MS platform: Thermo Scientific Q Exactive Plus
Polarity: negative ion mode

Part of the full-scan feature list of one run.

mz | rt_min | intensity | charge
89.0246 | 0.11 | 7.1e5 | -
88.9882 | 0.14 | 5.3e5 | -
89.0245 | 0.24 | 7.8e5 | -
96.9602 | 0.24 | 1.2e5 | -
88.9881 | 0.26 | 7.5e5 | -
91.0037 | 0.26 | 1.5e5 | -
111.0201 | 0.26 | 9.5e4 | -
146.9388 | 0.29 | 3.4e5 | -
88.9882 | 0.35 | 6.9e5 | -
88.9882 | 0.40 | 6.0e5 | -
88.9881 | 0.42 | 5.9e5 | -
88.9882 | 0.47 | 6.8e5 | -
91.0038 | 0.47 | 1.5e5 | -
89.0246 | 0.48 | 8.0e5 | -
96.9602 | 0.61 | 1.2e5 | -
209.9495 | 0.62 | 4.8e5 | -
402.2365 | 0.62 | 1.5e5 | -
273.1939 | 0.62 | 1.2e5 | -
192.9592 | 0.62 | 5.2e5 | 1
306.9398 | 0.62 | 4.4e5 | 1
304.9092 | 0.64 | 1.9e5 | 1
275.9065 | 0.64 | 1.8e5 | -
226.9664 | 0.64 | 1.0e5 | -
381.2150 | 0.64 | 9.5e4 | -
175.9690 | 0.65 | 8.3e5 | 1
282.1576 | 0.65 | 1.3e5 | -
454.2063 | 0.65 | 1.1e5 | -
154.9332 | 0.65 | 9.9e4 | -
473.9266 | 0.66 | 7.5e5 | -
614.9007 | 0.66 | 7.5e5 | -
616.8994 | 0.66 | 7.4e5 | 1
474.9232 | 0.66 | 7.4e5 | 1
516.8979 | 0.66 | 6.6e5 | -
730.8807 | 0.66 | 6.5e5 | 1
276.9544 | 0.66 | 6.4e5 | -
615.9019 | 0.66 | 6.3e5 | -
588.9048 | 0.66 | 5.5e5 | -
390.9338 | 0.66 | 5.4e5 | -
586.9062 | 0.66 | 5.4e5 | -
729.8823 | 0.66 | 5.1e5 | -
587.9074 | 0.66 | 4.6e5 | -
131.9847 | 0.66 | 4.3e5 | -
358.9450 | 0.66 | 3.8e5 | -
728.8815 | 0.66 | 3.5e5 | -
312.9037 | 0.66 | 3.2e5 | -
102.9888 | 0.66 | 2.3e5 | -
314.9006 | 0.66 | 2.1e5 | -
262.9306 | 0.66 | 1.9e5 | -
403.9302 | 0.66 | 1.8e5 | 1
284.9086 | 0.66 | 1.5e5 | -
86.9938 | 0.66 | 1.5e5 | -
428.8809 | 0.66 | 1.3e5 | -
316.8988 | 0.66 | 1.3e5 | -
558.9107 | 0.66 | 1.2e5 | -
156.9632 | 0.66 | 1.1e5 | -
264.9280 | 0.66 | 9.6e4 | -
261.9548 | 0.66 | 9.4e4 | -
198.9231 | 0.67 | 1.5e5 | -
286.9056 | 0.67 | 1.4e5 | -
146.9616 | 0.67 | 1.0e5 | -
461.0030 | 0.68 | 5.3e5 | -
273.1575 | 0.70 | 9.7e5 | -
232.1308 | 0.70 | 7.8e5 | -
331.1630 | 0.70 | 6.5e5 | -
469.2047 | 0.70 | 6.2e5 | 1
303.1681 | 0.70 | 6.2e5 | -
255.1106 | 0.70 | 5.8e5 | -
188.1045 | 0.70 | 5.5e5 | -
388.1846 | 0.70 | 3.8e5 | -
433.1958 | 0.70 | 3.7e5 | -
316.1157 | 0.70 | 3.3e5 | -
316.1633 | 0.70 | 3.0e5 | -
289.1414 | 0.70 | 2.4e5 | -
291.1569 | 0.70 | 9.5e4 | -
233.1511 | 0.71 | 8.0e5 | -
245.0551 | 0.71 | 4.9e5 | -
155.0596 | 0.71 | 3.0e5 | -
197.0937 | 0.71 | 1.8e5 | -
110.0725 | 0.71 | 1.8e5 | -
222.0502 | 0.72 | 1.0e6 | -
98.9561 | 0.72 | 5.9e5 | -
242.9404 | 0.72 | 5.9e5 | -
382.9675 | 0.72 | 5.8e5 | -
466.9290 | 0.72 | 3.8e5 | -
345.1074 | 0.74 | 4.7e5 | -
352.1259 | 0.75 | 9.0e5 | -
215.0087 | 0.75 | 7.9e5 | -
183.1256 | 0.75 | 4.9e5 | -
224.0781 | 0.75 | 3.1e5 | -
324.1308 | 0.75 | 2.3e5 | -
313.1413 | 0.75 | 1.1e5 | -
161.0571 | 0.76 | 5.1e5 | -
321.1314 | 0.76 | 3.0e5 | -
239.0171 | 0.76 | 2.3e5 | -
114.0198 | 0.78 | 1.0e6 | -
176.9363 | 0.78 | 9.9e5 | -
303.0605 | 0.78 | 9.6e5 | -
219.0628 | 0.78 | 8.6e5 | -
216.0286 | 0.78 | 5.7e5 | -
178.0726 | 0.78 | 4.3e5 | -
259.1054 | 0.78 | 2.9e5 | -
217.0480 | 0.79 | 1.0e6 | -
206.0675 | 0.79 | 1.0e6 | -
266.9684 | 0.79 | 9.2e5 | -
232.0943 | 0.79 | 9.2e5 | -
516.2059 | 0.79 | 8.9e5 | -
280.1044 | 0.79 | 8.1e5 | -
460.1685 | 0.79 | 7.3e5 | -
255.0730 | 0.79 | 7.1e5 | -
222.0989 | 0.79 | 6.1e5 | -
293.0997 | 0.79 | 5.6e5 | -
340.0889 | 0.79 | 5.5e5 | -
118.9309 | 0.79 | 4.4e5 | -
334.1263 | 0.79 | 3.7e5 | -
420.1632 | 0.80 | 9.2e5 | -
189.0885 | 0.80 | 9.1e5 | -
181.0714 | 0.80 | 8.7e5 | -
243.0187 | 0.80 | 7.5e5 | -
85.0296 | 0.80 | 7.4e5 | -
327.0940 | 0.80 | 7.3e5 | -
202.0838 | 0.80 | 6.7e5 | -
173.0572 | 0.80 | 6.6e5 | -
185.0571 | 0.80 | 6.6e5 | -
239.0778 | 0.80 | 6.1e5 | -
216.0992 | 0.80 | 6.1e5 | -
295.0676 | 0.80 | 5.6e5 | -
455.1527 | 0.80 | 5.4e5 | -
317.1108 | 0.80 | 4.6e5 | -
347.1216 | 0.80 | 4.3e5 | -
325.0786 | 0.80 | 4.1e5 | -
162.0776 | 0.80 | 3.9e5 | -
97.4392 | 0.80 | 3.7e5 | -
268.9663 | 0.80 | 3.4e5 | -
289.1049 | 0.80 | 3.1e5 | -
389.1687 | 0.80 | 3.0e5 | -
306.1201 | 0.80 | 2.7e5 | -
328.1267 | 0.80 | 2.7e5 | -
261.0387 | 0.81 | 8.5e5 | -
303.1206 | 0.81 | 7.9e5 | -
192.0520 | 0.81 | 4.3e5 | -
353.1099 | 0.81 | 4.3e5 | -
386.1315 | 0.81 | 4.1e5 | -
549.1685 | 0.81 | 3.8e5 | -
234.0988 | 0.81 | 3.7e5 | -
319.1155 | 0.81 | 3.5e5 | -
380.1207 | 0.81 | 2.4e5 | -
456.1371 | 0.83 | 1.0e6 | -
323.0628 | 0.83 | 9.9e5 | -
304.1157 | 0.83 | 9.1e5 | -
300.0401 | 0.83 | 7.1e5 | -
471.1370 | 0.83 | 6.6e5 | -
371.1206 | 0.83 | 6.3e5 | -
100.0405 | 0.83 | 6.3e5 | -
412.1473 | 0.83 | 6.0e5 | -
285.0836 | 0.83 | 5.5e5 | -
299.0992 | 0.83 | 5.1e5 | -
221.0307 | 0.83 | 4.9e5 | -
144.0669 | 0.83 | 4.4e5 | -
310.1151 | 0.83 | 3.4e5 | -
305.0994 | 0.83 | 2.6e5 | -
246.0990 | 0.83 | 2.1e5 | -
139.0516 | 0.84 | 9.8e5 | -
332.1106 | 0.84 | 9.6e5 | -
281.0886 | 0.84 | 8.3e5 | -
173.0095 | 0.84 | 8.3e5 | -
309.0836 | 0.84 | 7.8e5 | -
339.0941 | 0.84 | 7.7e5 | -
253.0936 | 0.84 | 7.6e5 | -
305.1362 | 0.84 | 7.0e5 | -
244.0945 | 0.84 | 6.7e5 | -
519.1580 | 0.84 | 6.7e5 | -
337.0787 | 0.84 | 6.5e5 | -
262.0575 | 0.84 | 6.2e5 | -
171.0779 | 0.84 | 6.2e5 | -
437.1426 | 0.84 | 5.8e5 | -
318.1314 | 0.84 | 5.7e5 | -
262.0938 | 0.84 | 5.3e5 | -
114.0562 | 0.84 | 4.8e5 | -
192.0341 | 0.84 | 4.3e5 | -
361.1365 | 0.84 | 4.2e5 | -
94.0300 | 0.84 | 4.1e5 | -
335.1468 | 0.84 | 3.9e5 | -
472.1685 | 0.84 | 3.7e5 | -
389.1323 | 0.84 | 3.6e5 | -
325.1152 | 0.84 | 3.5e5 | -
359.0756 | 0.84 | 3.5e5 | -
286.0939 | 0.84 | 3.5e5 | -
223.0830 | 0.84 | 3.4e5 | -
187.0366 | 0.84 | 3.3e5 | -
215.0678 | 0.84 | 3.3e5 | -
360.1427 | 0.84 | 3.2e5 | -
517.1424 | 0.84 | 2.5e5 | -
442.1574 | 0.84 | 2.5e5 | -
231.0629 | 0.84 | 2.4e5 | -
274.0940 | 0.85 | 1.0e6 | -
187.1093 | 0.85 | 9.9e5 | -
302.1364 | 0.85 | 9.9e5 | -
173.0934 | 0.85 | 9.7e5 | -
231.0993 | 0.85 | 9.4e5 | -
129.0196 | 0.85 | 9.0e5 | -
